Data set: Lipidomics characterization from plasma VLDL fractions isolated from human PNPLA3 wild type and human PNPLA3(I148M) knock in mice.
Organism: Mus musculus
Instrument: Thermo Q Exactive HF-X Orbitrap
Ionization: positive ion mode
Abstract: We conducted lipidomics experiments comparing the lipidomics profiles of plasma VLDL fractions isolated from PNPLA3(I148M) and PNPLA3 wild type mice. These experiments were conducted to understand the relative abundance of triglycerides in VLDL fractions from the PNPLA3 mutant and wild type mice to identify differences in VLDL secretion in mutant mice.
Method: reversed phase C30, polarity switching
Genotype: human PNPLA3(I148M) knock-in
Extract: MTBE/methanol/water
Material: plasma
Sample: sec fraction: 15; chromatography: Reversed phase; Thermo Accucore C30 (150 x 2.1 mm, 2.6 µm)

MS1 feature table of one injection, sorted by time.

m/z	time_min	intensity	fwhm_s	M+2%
338.2175	23.51	1.8e5	32	-
251.1253	23.51	1.6e5	24	-
233.1010	23.51	1.1e5	10	-
1049.1311	23.52	2.9e5	54	-
469.3931	23.52	2.0e5	24	-
571.4615	23.52	1.7e5	16	-
381.3406	23.52	1.5e5	20	-
561.5720	23.52	1.4e5	5	-
257.1145	23.52	1.4e5	9	-
524.3675	23.54	1.6e5	41	-
815.7173	23.54	1.4e5	11	-
829.8005	23.54	1.3e5	13	-
1022.1028	23.55	2.3e5	186	-
211.0965	23.55	1.5e5	8	-
295.1512	23.55	1.4e5	10	-
946.9176	23.57	3.4e5	10	-
311.2558	23.57	1.9e5	54	-
453.3252	23.57	1.5e5	17	-
509.4745	23.57	1.3e5	10	-
344.1762	23.58	3.6e5	147	-
388.2542	23.58	2.7e5	157	-
214.1802	23.58	1.7e5	6	-
224.1499	23.58	1.7e5	18	-
210.1043	23.58	1.5e5	6	-
1021.1003	23.60	2.8e5	196	-
229.1048	23.60	1.7e5	9	-
267.1436	23.60	1.6e5	33	-
272.1857	23.60	1.3e5	6	-
321.1664	23.60	1.1e5	5	-
947.9180	23.61	2.8e5	10	-
537.5059	23.61	1.4e5	11	-
216.1595	23.61	1.4e5	21	-
354.2853	23.61	1.4e5	9	-
302.2337	23.61	1.4e5	9	-
565.5377	23.61	1.3e5	8	-
331.1124	23.62	4.4e5	242	-
769.6921	23.62	2.2e5	17	-
444.3237	23.62	2.1e5	144	-
341.1569	23.62	1.9e5	62	-
475.3936	23.62	1.8e5	26	-
378.3213	23.62	1.8e5	15	-
295.1380	23.62	1.3e5	9	-
311.2078	23.62	1.2e5	10	-
249.1329	23.64	1.8e5	10	-
279.1576	23.64	1.7e5	9	-
419.3150	23.64	1.6e5	10	-
224.9390	23.65	2.0e5	42	-
235.1302	23.65	1.9e5	38	-
341.2299	23.67	1.5e5	16	-
309.1535	23.67	1.4e5	11	-
757.7907	23.67	1.3e5	10	-
295.1514	23.68	1.6e5	10	-
666.6031	23.68	1.5e5	10	-
271.1764	23.68	1.5e5	6	-
235.1176	23.68	1.4e5	5	-
213.1710	23.68	1.4e5	15	-
310.1122	23.70	1.6e5	25	-
288.1301	23.70	1.6e5	13	-
920.9013	23.71	3.9e5	9	-
785.6885	23.71	3.3e5	150	-
254.1612	23.73	1.3e5	6	-
281.2336	23.73	1.2e5	13	-
240.1530	23.74	1.9e5	26	-
204.1239	23.74	1.7e5	34	-
496.3850	23.74	1.5e5	39	-
341.1934	23.74	1.5e5	11	-
252.1811	23.74	1.4e5	10	-
775.6948	23.74	1.3e5	10	-
689.6435	23.74	1.3e5	6	-
222.1348	23.76	1.9e5	36	-
294.1551	23.77	2.1e5	65	-
210.0850	23.79	1.8e5	10	-
214.2165	23.79	1.7e5	53	-
222.1713	23.79	1.4e5	28	-
264.1813	23.79	1.3e5	9	-
739.7045	23.79	1.3e5	7	-
339.1390	23.80	4.4e5	222	-
313.1982	23.80	1.7e5	51	-
1044.0315	23.80	1.5e5	9	-
989.8625	23.81	3.0e5	146	-
343.2456	23.81	1.8e5	67	-
214.1802	23.81	1.8e5	20	-
453.3981	23.81	1.7e5	40	-
335.2188	23.81	1.7e5	15	-
1100.0937	23.81	1.3e5	8	-
770.6895	23.83	3.6e5	145	-
425.2872	23.83	2.7e5	139	-
406.2930	23.83	1.9e5	79	-
740.7018	23.83	1.9e5	29	-
235.1915	23.83	1.8e5	7	-
430.3644	23.83	1.6e5	17	-
273.1310	23.83	1.5e5	11	-
272.1857	23.83	1.5e5	9	-
787.6879	23.84	2.4e5	21	-
251.1252	23.84	1.6e5	10	-
293.2084	23.84	1.4e5	6	-
349.2342	23.84	1.3e5	15	-
311.2557	23.86	2.0e5	9	-
309.2034	23.86	2.0e5	8	-
547.2890	23.86	1.9e5	32	-
